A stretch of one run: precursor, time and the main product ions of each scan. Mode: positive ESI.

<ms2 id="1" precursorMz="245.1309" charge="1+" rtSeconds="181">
<MZ>57.0704 124.0872 153.0280 170.0546 171.0580 188.0654 189.0690 245.1309</MZ>
<intensity>4 3 2 100 22 18 4 6</intensity>
</ms2>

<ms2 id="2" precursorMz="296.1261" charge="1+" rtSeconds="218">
<MZ>63.0763 80.9481 82.9030 82.9452 87.0443 90.9767 91.0668 91.8895 93.8701 95.0857 232.9278 237.0908 293.7639 296.1261</MZ>
<intensity>7 7 7 16 16 11 7 13 6 10 8 8 8 100</intensity>
</ms2>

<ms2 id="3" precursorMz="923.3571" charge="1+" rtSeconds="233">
<MZ>299.1393 300.1429 461.1916 475.1718</MZ>
<intensity>100 16 5 12</intensity>
</ms2>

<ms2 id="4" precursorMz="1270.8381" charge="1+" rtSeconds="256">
<MZ>88.0190 91.8887 119.8555 195.0516 314.2264 342.8602 453.2590 454.2630 455.2665 621.7833 1081.2843 1081.7275 1100.4044 1237.2080</MZ>
<intensity>4 12 4 4 4 5 100 45 8 5 5 5 5 6</intensity>
</ms2>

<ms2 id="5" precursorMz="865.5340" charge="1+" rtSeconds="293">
<MZ>80.9481 82.9451 357.2789 437.2643 473.2409 474.2446 475.2379</MZ>
<intensity>100 11 7 6 19 5 3</intensity>
</ms2>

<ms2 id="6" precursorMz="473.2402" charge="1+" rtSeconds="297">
<MZ>80.9481 82.9451 91.8879 91.8910 437.2645 438.2671 473.2419</MZ>
<intensity>100 16 2 3 7 3 5</intensity>
</ms2>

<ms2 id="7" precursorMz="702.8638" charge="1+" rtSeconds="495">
<MZ>90.9767 158.9642 159.9674 226.9516 227.9553 294.9392 362.9264</MZ>
<intensity>45 53 2 100 3 6 11</intensity>
</ms2>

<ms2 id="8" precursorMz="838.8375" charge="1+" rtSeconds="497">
<MZ>51.9035 78.0296 81.8854 90.9767 129.1068 158.9641 189.9568 226.9516 362.9261 390.7097 425.7709 548.6852</MZ>
<intensity>5 8 7 30 8 42 8 100 8 7 8 10</intensity>
</ms2>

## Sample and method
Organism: Homo sapiens
Instrument: Q Exactive
Preparation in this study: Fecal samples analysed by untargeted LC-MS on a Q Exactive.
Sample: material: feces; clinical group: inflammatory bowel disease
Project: IBD Stool Samples Metabolomics
Keywords: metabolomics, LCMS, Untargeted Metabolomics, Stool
